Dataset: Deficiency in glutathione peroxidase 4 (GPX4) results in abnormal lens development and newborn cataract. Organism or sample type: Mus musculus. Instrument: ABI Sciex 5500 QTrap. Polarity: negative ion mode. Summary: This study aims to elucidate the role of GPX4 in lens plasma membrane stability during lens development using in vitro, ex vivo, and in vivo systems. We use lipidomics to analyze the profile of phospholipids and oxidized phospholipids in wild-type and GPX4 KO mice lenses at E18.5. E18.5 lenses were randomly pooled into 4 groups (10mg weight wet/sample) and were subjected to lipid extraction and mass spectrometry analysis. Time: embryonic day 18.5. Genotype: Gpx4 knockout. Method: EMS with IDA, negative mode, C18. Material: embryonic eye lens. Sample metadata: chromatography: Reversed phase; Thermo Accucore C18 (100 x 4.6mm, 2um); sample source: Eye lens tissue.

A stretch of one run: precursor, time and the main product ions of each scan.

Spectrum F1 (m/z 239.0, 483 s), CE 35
(134.3;272)
(151.3;182)
(154.3;894)
(155.1;151)
(168.4;182)
(170.4;121)
(174.8;272)
(178.3;212)
(178.8;182)
(194.6;999)
(196.2;469)
(198.3;772)
(210.5;333)
(211.5;121)
(218.3;742)
(220.5;91)
(222.5;242)
(239.1;106)

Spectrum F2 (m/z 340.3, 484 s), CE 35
(162.8;62)
(163.5;116)
(180.5;73)
(184.7;62)
(187.4;96)
(213.3;81)
(215.3;96)
(216.2;220)
(221.5;46)
(227.5;54)
(236.5;421)
(254.2;85)
(256.2;147)
(279.5;69)
(299.4;135)
(300.5;328)
(301.6;69)
(319.6;378)
(320.5;644)
(321.2;93)
(322.4;93)
(340.4;999)

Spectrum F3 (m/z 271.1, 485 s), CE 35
(112.4;248)
(124.8;137)
(132.8;176)
(140.0;85)
(142.4;216)
(146.3;431)
(154.9;59)
(161.9;59)
(166.3;163)
(182.4;281)
(186.4;960)
(190.4;255)
(192.5;170)
(202.3;183)
(204.2;111)
(206.5;202)
(210.5;842)
(222.3;170)
(224.5;163)
(226.2;78)
(230.4;692)
(250.4;999)

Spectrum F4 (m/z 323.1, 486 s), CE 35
(128.2;46)
(175.1;99)
(178.2;112)
(185.9;41)
(190.4;41)
(192.2;70)
(194.7;120)
(196.5;25)
(198.3;734)
(214.5;215)
(218.4;534)
(220.3;33)
(222.4;224)
(238.3;124)
(242.3;187)
(254.6;124)
(258.5;128)
(262.2;58)
(282.2;245)
(302.6;999)
(304.3;50)
(323.5;104)

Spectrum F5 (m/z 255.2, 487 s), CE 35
(104.2;150)
(132.3;200)
(142.3;100)
(150.3;108)
(150.9;183)
(152.4;524)
(153.7;150)
(158.1;75)
(166.3;100)
(170.3;766)
(170.7;999)
(174.4;191)
(186.0;116)
(190.7;108)
(194.3;350)
(206.4;250)
(210.8;42)
(214.4;233)
(226.6;125)
(234.2;449)
(236.2;141)

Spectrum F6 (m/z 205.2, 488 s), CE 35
(116.2;540)
(116.7;102)
(120.4;927)
(128.0;143)
(130.3;204)
(135.1;163)
(140.3;357)
(141.0;122)
(144.2;530)
(154.1;255)
(158.2;112)
(160.3;683)
(164.3;938)
(176.2;92)
(176.6;183)
(184.3;999)
(185.2;92)
(186.5;275)

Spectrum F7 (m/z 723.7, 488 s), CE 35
(282.7;999)
(283.6;111)
(456.8;52)

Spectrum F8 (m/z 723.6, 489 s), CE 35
(282.7;999)
(283.7;109)
(456.8;89)
(723.2;584)

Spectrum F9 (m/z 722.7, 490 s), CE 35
(281.9;69)
(282.7;999)
(372.2;26)
(386.2;34)
(468.7;121)
(622.4;52)

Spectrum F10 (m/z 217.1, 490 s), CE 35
(110.4;217)
(112.3;651)
(128.5;376)
(132.4;825)
(133.3;231)
(148.3;261)
(152.3;304)
(154.4;174)
(155.4;130)
(156.5;188)
(172.3;434)
(176.4;999)
(188.5;261)
(189.5;391)
(196.1;434)
(196.8;87)
(198.5;521)

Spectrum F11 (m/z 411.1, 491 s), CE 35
(190.3;104)
(218.4;107)
(246.4;94)
(266.3;137)
(274.3;94)
(302.6;143)
(304.3;257)
(306.5;518)
(308.6;91)
(310.5;176)
(322.3;244)
(326.5;88)
(330.4;335)
(342.4;150)
(344.3;104)
(346.4;130)
(348.6;277)
(350.4;801)
(359.6;98)
(364.7;133)
(370.4;791)
(390.4;999)

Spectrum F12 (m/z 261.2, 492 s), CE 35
(132.3;26)
(144.8;48)
(152.4;34)
(154.4;203)
(156.3;126)
(188.6;51)
(192.3;21)
(196.3;75)
(204.6;24)
(213.5;40)
(214.5;999)
(216.4;45)
(220.5;64)
(240.2;94)

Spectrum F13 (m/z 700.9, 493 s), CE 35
(346.2;236)
(396.5;241)
(404.4;208)
(406.5;213)
(412.5;208)
(416.5;270)
(436.5;247)
(444.4;241)
(456.5;370)
(464.4;208)
(476.3;225)
(484.2;225)
(488.4;236)
(496.4;331)
(516.5;511)
(540.5;354)
(560.5;376)
(580.4;438)
(600.5;326)
(620.5;359)
(660.7;399)
(700.7;999)

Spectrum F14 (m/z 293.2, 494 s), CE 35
(130.3;194)
(135.9;101)
(144.5;86)
(158.7;129)
(178.2;158)
(180.5;86)
(188.2;237)
(191.3;251)
(192.5;941)
(208.4;316)
(220.5;676)
(228.4;216)
(232.3;453)
(235.5;697)
(242.6;273)
(244.1;129)
(248.5;733)
(252.1;323)
(272.3;791)
(274.3;999)
(275.0;244)
(293.4;237)

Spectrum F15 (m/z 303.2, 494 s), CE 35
(154.4;596)
(168.1;27)
(178.8;32)
(196.4;999)
(197.2;71)
(198.4;413)
(214.3;73)
(216.5;155)
(217.1;25)
(218.5;167)
(222.4;173)
(222.8;73)
(238.3;381)
(242.0;57)
(242.6;103)
(254.5;91)
(256.5;301)
(259.4;105)
(262.4;151)
(282.4;367)
(284.3;30)
(303.6;84)

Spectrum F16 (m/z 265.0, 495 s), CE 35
(109.3;54)
(110.4;103)
(116.4;34)
(128.3;39)
(130.5;93)
(136.3;54)
(152.1;39)
(160.3;39)
(176.4;108)
(184.5;98)
(188.9;108)
(196.2;39)
(204.2;54)
(204.9;59)
(216.5;265)
(217.3;59)
(220.4;186)
(224.4;318)
(236.4;64)
(244.4;999)

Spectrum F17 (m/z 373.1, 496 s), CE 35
(216.2;67)
(224.3;60)
(226.2;64)
(228.2;283)
(242.2;92)
(244.5;70)
(248.4;862)
(262.0;57)
(264.0;76)
(266.6;111)
(268.4;296)
(272.4;99)
(276.0;57)
(286.2;57)
(304.5;235)
(306.5;245)
(308.6;178)
(312.5;404)
(322.4;67)
(332.4;569)
(352.5;999)
(354.3;226)

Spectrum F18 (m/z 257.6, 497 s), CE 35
(144.0;92)
(148.5;11)
(154.2;215)
(155.2;148)
(166.3;11)
(167.4;17)
(169.5;50)
(173.7;28)
(193.6;59)
(196.3;84)
(197.1;45)
(197.5;170)
(209.2;67)
(210.0;14)
(210.8;34)
(213.3;39)
(214.5;20)
(217.3;11)
(237.2;95)
(239.5;53)
(257.3;999)

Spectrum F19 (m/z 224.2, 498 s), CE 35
(135.2;413)
(138.5;138)
(151.3;276)
(156.7;448)
(159.5;655)
(176.4;999)
(180.4;517)
(181.9;896)
(183.2;586)
(195.4;586)
(203.4;448)
(208.2;551)
(224.6;724)

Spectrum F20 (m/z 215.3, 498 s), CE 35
(154.2;86)
(155.4;399)
(156.5;999)
(157.5;222)
(158.3;71)
(166.3;71)
(171.0;40)
(195.0;30)
(215.4;434)

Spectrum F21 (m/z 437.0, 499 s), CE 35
(216.2;189)
(272.3;313)
(280.3;229)
(287.9;283)
(292.4;189)
(304.5;219)
(306.4;214)
(308.4;124)
(312.4;850)
(314.2;288)
(316.4;432)
(328.5;199)
(332.5;422)
(336.5;368)
(348.4;144)
(350.5;149)
(356.4;925)
(368.5;229)
(376.4;999)
(396.5;974)
(416.4;701)
(418.4;129)

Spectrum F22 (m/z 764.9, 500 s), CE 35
(326.3;239)
(344.7;291)
(366.2;229)
(378.4;229)
(396.4;333)
(409.3;208)
(446.5;219)
(452.5;343)
(463.3;219)
(465.5;281)
(472.4;406)
(494.5;219)
(512.7;239)
(540.5;250)
(560.5;458)
(576.7;239)
(580.7;260)
(600.6;541)
(684.7;260)
(704.6;468)
(744.6;333)
(764.6;999)

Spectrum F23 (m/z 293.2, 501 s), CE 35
(135.6;122)
(158.7;87)
(162.3;87)
(164.4;52)
(176.3;135)
(178.5;74)
(180.2;122)
(188.5;217)
(192.6;700)
(193.5;122)
(204.2;239)
(220.6;283)
(228.8;52)
(232.5;426)
(235.6;269)
(244.4;100)
(248.6;183)
(252.2;283)
(272.4;291)
(274.3;999)
(275.1;52)
(293.2;148)

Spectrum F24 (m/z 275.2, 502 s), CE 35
(134.5;78)
(146.2;156)
(150.1;91)
(160.4;136)
(162.1;175)
(170.2;311)
(171.1;143)
(182.6;318)
(186.4;188)
(192.2;175)
(194.4;175)
(206.1;130)
(210.5;370)
(211.1;110)
(212.5;91)
(214.4;545)
(226.5;305)
(230.3;240)
(232.4;830)
(234.4;876)
(254.4;999)
(256.2;130)

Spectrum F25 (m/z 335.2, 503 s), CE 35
(166.4;87)
(170.3;137)
(182.3;141)
(186.3;255)
(190.4;107)
(198.4;94)
(210.3;503)
(218.2;121)
(230.4;308)
(232.4;97)
(234.2;70)
(248.4;101)
(250.3;205)
(254.3;154)
(266.4;161)
(272.6;97)
(274.4;312)
(294.3;415)
(306.3;201)
(314.5;999)
(315.5;104)
(316.2;218)

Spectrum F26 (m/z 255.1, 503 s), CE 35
(104.1;37)
(118.4;73)
(122.5;85)
(142.3;743)
(150.4;427)
(164.3;73)
(166.3;61)
(170.4;999)
(171.1;280)
(186.3;219)
(194.3;146)
(196.7;61)
(206.4;146)
(210.6;219)
(214.4;695)
(234.3;183)
(234.7;451)
(236.0;110)

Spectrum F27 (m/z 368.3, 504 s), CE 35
(130.2;999)
(194.3;219)
(347.3;103)
(352.7;264)

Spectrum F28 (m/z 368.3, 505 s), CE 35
(130.2;999)
(240.8;77)
(300.3;26)
(325.8;179)
(352.6;551)

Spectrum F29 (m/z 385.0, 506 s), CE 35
(216.5;298)
(232.3;109)
(236.3;124)
(240.4;304)
(256.5;158)
(258.2;93)
(260.2;413)
(276.4;96)
(280.3;288)
(296.4;133)
(298.3;133)
(300.4;360)
(302.7;124)
(304.5;726)
(316.5;403)
(317.3;121)
(320.4;257)
(324.4;956)
(338.3;127)
(340.5;133)
(344.4;862)
(364.3;999)

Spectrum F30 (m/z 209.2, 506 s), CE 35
(104.5;160)
(120.4;85)
(124.2;471)
(140.3;179)
(142.3;349)
(144.4;669)
(145.0;113)
(148.2;414)
(154.2;104)
(160.3;217)
(164.5;188)
(168.3;405)
(172.5;593)
(173.6;160)
(180.4;829)
(188.4;999)
(209.5;75)

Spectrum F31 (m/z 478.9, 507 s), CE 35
(240.7;154)
(286.4;154)
(306.6;234)
(307.4;154)
(314.7;166)
(330.3;160)
(332.4;171)
(334.4;508)
(352.4;120)
(354.4;303)
(358.4;234)
(370.5;171)
(374.3;137)
(378.5;200)
(390.5;154)
(398.4;571)
(404.7;143)
(418.4;457)
(438.4;348)
(458.4;183)
(478.5;999)
(479.2;274)

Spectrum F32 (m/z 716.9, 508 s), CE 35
(332.4;219)
(338.3;390)
(388.4;359)
(420.3;312)
(424.4;297)
(426.3;219)
(439.2;219)
(448.4;234)
(466.5;219)
(467.4;219)
(472.5;359)
(486.3;343)
(488.6;219)
(492.5;375)
(512.5;999)
(550.4;265)
(564.7;421)
(572.4;234)
(576.5;281)
(636.5;265)
(696.8;375)
(716.6;468)

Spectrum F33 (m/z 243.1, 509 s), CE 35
(128.2;500)
(130.3;293)
(134.0;185)
(136.5;402)
(146.5;228)
(148.2;98)
(154.3;402)
(158.3;500)
(166.4;119)
(173.9;239)
(178.3;358)
(180.7;250)
(181.6;239)
(182.4;999)
(194.3;163)
(194.9;228)
(196.5;163)
(198.8;315)
(200.2;315)
(202.2;651)
(214.7;130)
(222.4;967)

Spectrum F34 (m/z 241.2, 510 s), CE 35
(116.4;562)
(130.1;198)
(132.4;846)
(133.0;91)
(136.3;173)
(150.2;136)
(152.3;140)
(154.3;289)
(156.5;442)
(158.1;83)
(170.2;54)
(176.3;198)
(176.8;116)
(178.4;227)
(180.5;136)
(192.3;153)
(193.1;58)
(195.9;78)
(196.5;479)
(200.4;202)
(220.4;999)
(222.5;128)

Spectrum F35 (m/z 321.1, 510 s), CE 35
(168.2;198)
(188.3;202)
(196.3;345)
(214.2;48)
(216.4;147)
(232.3;215)
(234.4;202)
(236.4;301)
(242.2;62)
(252.3;157)
(254.5;188)
(256.5;202)
(260.4;445)
(274.5;144)
(276.3;65)
(280.4;441)
(288.7;82)
(300.5;999)
(301.0;130)
(301.7;55)
(302.4;147)
(321.5;147)

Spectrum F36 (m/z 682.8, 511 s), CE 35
(172.5;372)
(318.5;271)
(368.3;339)
(428.5;356)
(432.5;305)
(434.5;288)
(438.5;457)
(456.4;610)
(458.5;999)
(469.6;305)
(474.5;406)
(498.5;626)
(518.6;440)
(522.6;305)
(538.6;271)
(558.6;593)
(582.5;677)
(598.3;406)
(622.6;508)
(642.8;508)
(662.7;677)
(682.5;948)

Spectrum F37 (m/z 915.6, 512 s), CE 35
(346.6;182)
(388.6;999)
(400.7;223)
(436.7;203)
(448.6;55)
(478.7;210)
(490.7;170)
(607.0;514)
(654.9;83)
(697.1;156)
(709.1;82)
(915.2;215)

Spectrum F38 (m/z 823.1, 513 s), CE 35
(306.4;897)
(356.5;333)
(358.4;307)
(372.2;282)
(390.3;333)
(404.5;384)
(414.4;359)
(458.5;538)
(466.4;333)
(482.5;615)
(488.4;512)
(498.3;384)
(505.4;384)
(542.6;615)
(578.6;435)
(598.7;999)
(602.7;333)
(632.4;999)
(642.5;692)
(664.7;819)
(762.5;359)
(822.7;589)

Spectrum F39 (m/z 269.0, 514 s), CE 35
(116.2;92)
(144.6;125)
(164.3;439)
(164.9;113)
(180.9;34)
(182.3;270)
(184.4;275)
(186.3;183)
(188.5;193)
(200.5;113)
(202.4;83)
(204.3;168)
(206.8;51)
(208.4;185)
(220.5;236)
(221.2;38)
(224.3;98)
(228.4;710)
(248.3;999)
(250.2;51)
(253.3;75)
(266.5;85)

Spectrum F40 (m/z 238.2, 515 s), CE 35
(111.3;179)
(133.2;999)
(149.2;461)
(152.4;474)
(153.2;730)
(155.3;307)
(165.3;333)
(168.1;205)
(173.1;384)
(175.5;231)
(177.3;704)
(189.4;295)
(190.6;231)
(193.2;333)
(194.2;295)
(195.2;333)
(197.2;384)
(209.3;192)
(217.3;833)
(219.3;282)
(222.4;551)
(238.3;615)

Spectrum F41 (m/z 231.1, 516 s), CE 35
(110.1;70)
(116.3;35)
(120.4;62)
(124.3;89)
(126.2;104)
(128.3;120)
(140.4;135)
(142.3;70)
(144.2;66)
(146.4;155)
(160.2;74)
(166.2;58)
(168.6;74)
(170.4;120)
(170.9;46)
(182.4;507)
(184.4;217)
(190.3;217)
(202.2;27)
(210.4;999)
(211.1;54)

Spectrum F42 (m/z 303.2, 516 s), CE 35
(154.3;599)
(178.4;70)
(192.1;21)
(194.6;64)
(196.3;999)
(198.3;139)
(199.1;32)
(218.4;79)
(222.4;89)
(232.2;34)
(234.4;77)
(236.6;38)
(238.4;262)
(242.5;122)
(256.5;234)
(258.5;38)
(262.5;121)
(282.3;339)
(284.4;45)
(303.4;177)

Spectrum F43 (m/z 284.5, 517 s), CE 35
(136.4;127)
(156.2;127)
(168.3;54)
(178.2;22)
(180.4;200)
(184.0;51)
(196.4;80)
(200.3;73)
(204.4;91)
(216.6;58)
(220.3;134)
(222.3;54)
(223.1;22)
(224.2;11)
(236.4;94)
(240.4;109)
(244.4;531)
(256.3;44)
(264.5;389)
(265.3;36)
(266.1;36)
(284.5;999)

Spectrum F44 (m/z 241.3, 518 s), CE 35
(110.3;63)
(116.2;428)
(130.2;119)
(131.5;40)
(132.4;999)
(136.4;357)
(153.9;40)
(154.3;309)
(156.3;468)
(170.3;63)
(176.2;24)
(180.3;151)
(180.7;167)
(196.3;309)
(196.8;55)
(200.4;404)
(220.4;618)
(222.7;79)

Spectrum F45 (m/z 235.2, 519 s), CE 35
(112.2;63)
(128.2;74)
(130.3;137)
(142.3;84)
(142.9;42)
(150.3;300)
(155.2;21)
(161.4;95)
(166.3;215)
(166.8;63)
(170.4;410)
(171.5;110)
(174.3;179)
(176.3;100)
(186.6;368)
(191.1;53)
(194.4;531)
(195.0;47)
(206.8;100)
(214.4;999)
(216.1;520)
(217.4;116)

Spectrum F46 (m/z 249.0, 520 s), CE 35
(116.2;289)
(136.1;118)
(144.2;67)
(161.1;22)
(164.5;178)
(165.1;30)
(180.2;178)
(182.3;289)
(188.3;111)
(204.6;474)
(206.8;30)
(208.3;178)
(212.2;44)
(220.7;311)
(228.4;999)

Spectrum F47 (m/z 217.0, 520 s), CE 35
(104.2;101)
(118.5;91)
(128.2;126)
(132.3;338)
(140.3;151)
(146.7;91)
(152.5;242)
(156.3;106)
(160.2;45)
(170.5;116)
(171.0;101)
(176.4;525)
(186.5;76)
(188.4;101)
(196.3;999)
(197.4;81)
(198.4;222)

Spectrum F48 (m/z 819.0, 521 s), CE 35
(298.2;428)
(304.4;357)
(306.5;571)
(328.6;428)
(365.3;309)
(369.2;357)
(384.3;380)
(386.5;476)
(391.6;500)
(422.5;428)
(472.4;380)
(474.5;999)
(490.5;309)
(554.7;571)
(609.5;285)
(612.8;357)
(614.5;452)
(618.6;357)
(654.8;547)
(718.7;571)
(759.1;309)
(818.8;595)

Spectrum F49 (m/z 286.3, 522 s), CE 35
(112.3;999)
(154.2;22)
(182.4;107)
(196.2;44)
(200.5;27)
(214.2;55)
(218.3;82)
(232.3;549)
(240.5;33)
(246.5;77)
(266.2;41)
(267.5;33)
(286.5;332)

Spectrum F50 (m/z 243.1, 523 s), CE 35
(116.4;163)
(128.0;155)
(130.4;93)
(138.4;194)
(152.2;62)
(154.3;271)
(155.0;31)
(158.4;372)
(162.1;139)
(175.4;139)
(178.1;77)
(178.5;93)
(179.0;124)
(180.6;124)
(181.4;155)
(182.1;93)
(182.6;395)
(194.2;441)
(198.3;201)
(202.3;588)
(222.4;999)
(224.5;108)

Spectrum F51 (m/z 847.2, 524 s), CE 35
(306.4;682)
(322.5;707)
(328.6;707)
(352.7;512)
(380.4;585)
(384.3;585)
(386.4;536)
(432.7;512)
(458.3;585)
(476.4;779)
(524.6;609)
(526.3;999)
(554.6;585)
(582.7;779)
(594.5;487)
(600.6;536)
(610.6;487)
(620.9;512)
(622.6;512)
(662.7;707)
(746.7;609)
(846.9;828)

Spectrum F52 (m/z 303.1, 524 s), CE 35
(142.3;51)
(154.2;430)
(155.0;90)
(170.5;105)
(196.3;999)
(198.3;176)
(214.5;60)
(216.3;63)
(218.5;155)
(222.5;146)
(234.2;48)
(238.4;245)
(242.4;138)
(254.4;132)
(256.5;185)
(262.5;140)
(282.4;132)
(303.4;99)

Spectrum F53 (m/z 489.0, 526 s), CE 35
(180.9;23)
(358.5;999)
(359.6;46)
(384.3;21)
(426.6;625)
(428.4;37)
(442.6;22)
(468.5;21)
(488.7;130)

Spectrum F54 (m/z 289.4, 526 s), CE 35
(164.3;98)
(184.4;98)
(202.2;197)
(206.3;164)
(208.3;295)
(217.3;131)
(221.2;229)
(228.5;524)
(229.1;98)
(229.6;115)
(232.6;164)
(233.3;622)
(235.5;98)
(240.4;180)
(241.4;262)
(242.7;966)
(248.3;917)
(249.5;246)
(261.2;229)
(268.3;426)
(269.0;147)
(289.3;999)

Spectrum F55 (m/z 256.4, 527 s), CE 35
(104.3;113)
(122.3;142)
(152.3;156)
(154.3;623)
(155.1;106)
(160.1;50)
(166.8;149)
(172.3;28)
(190.5;71)
(192.4;78)
(196.4;950)
(208.7;227)
(209.5;57)
(210.4;92)
(211.5;50)
(216.3;404)
(228.3;149)
(236.1;347)
(237.2;106)
(238.3;205)
(256.4;999)

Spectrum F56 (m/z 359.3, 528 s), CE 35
(194.2;81)
(206.1;54)
(232.3;169)
(250.2;41)
(254.3;506)
(270.2;121)
(290.3;128)
(298.1;689)
(300.2;101)
(310.3;189)
(312.7;236)
(316.4;243)
(316.8;47)
(318.5;999)
(338.4;837)
(356.9;142)

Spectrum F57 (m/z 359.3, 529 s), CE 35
(144.1;44)
(200.2;57)
(206.1;32)
(220.2;63)
(254.4;632)
(264.2;38)
(274.2;158)
(278.3;57)
(294.2;76)
(298.3;999)
(299.2;44)
(310.3;171)
(312.5;177)
(314.7;32)
(318.5;746)
(322.4;82)
(338.5;854)
(339.2;44)
(339.8;63)
(340.3;146)
(356.7;240)

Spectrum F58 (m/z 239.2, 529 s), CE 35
(132.4;101)
(142.2;182)
(150.3;101)
(152.3;81)
(154.4;384)
(170.3;182)
(171.2;71)
(174.3;91)
(176.6;91)
(178.4;494)
(182.5;101)
(190.1;81)
(190.9;81)
(194.6;999)
(196.4;303)
(198.2;444)
(211.4;101)
(218.3;727)
(222.2;273)
(239.5;202)

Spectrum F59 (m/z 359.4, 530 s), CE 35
(181.0;23)
(185.1;65)
(193.1;37)
(232.0;42)
(234.2;51)
(250.0;176)
(274.5;130)
(276.3;185)
(278.1;74)
(279.2;69)
(298.3;51)
(299.3;56)
(316.4;56)
(318.5;287)
(322.4;111)
(338.4;162)
(342.5;111)
(356.5;999)
(359.7;467)

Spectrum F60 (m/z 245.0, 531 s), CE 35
(124.9;115)
(152.3;49)
(156.3;246)
(160.3;33)
(176.6;246)
(178.5;191)
(180.3;682)
(181.2;158)
(184.3;262)
(196.4;180)
(198.5;44)
(200.5;175)
(201.0;44)
(204.4;999)
(205.0;60)
(205.3;71)
(216.2;126)
(216.6;371)
(217.7;131)
(224.4;792)
(245.2;131)

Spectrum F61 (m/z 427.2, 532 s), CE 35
(182.2;35)
(226.8;209)
(262.2;70)
(298.3;426)
(302.3;217)
(318.3;35)
(338.3;200)
(342.8;712)
(344.6;808)
(346.4;695)
(366.5;391)
(406.4;339)
(424.7;999)
(427.4;782)

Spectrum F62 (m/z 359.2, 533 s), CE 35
(216.1;171)
(230.4;171)
(232.1;23)
(250.3;23)
(250.9;97)
(276.3;125)
(298.2;131)
(310.2;80)
(318.3;257)
(338.5;200)
(342.6;222)
(356.6;999)

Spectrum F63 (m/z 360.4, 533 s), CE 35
(144.2;96)
(248.2;77)
(271.8;58)
(280.1;115)
(300.3;999)
(320.6;365)
(321.5;307)
(339.4;576)
(340.4;807)
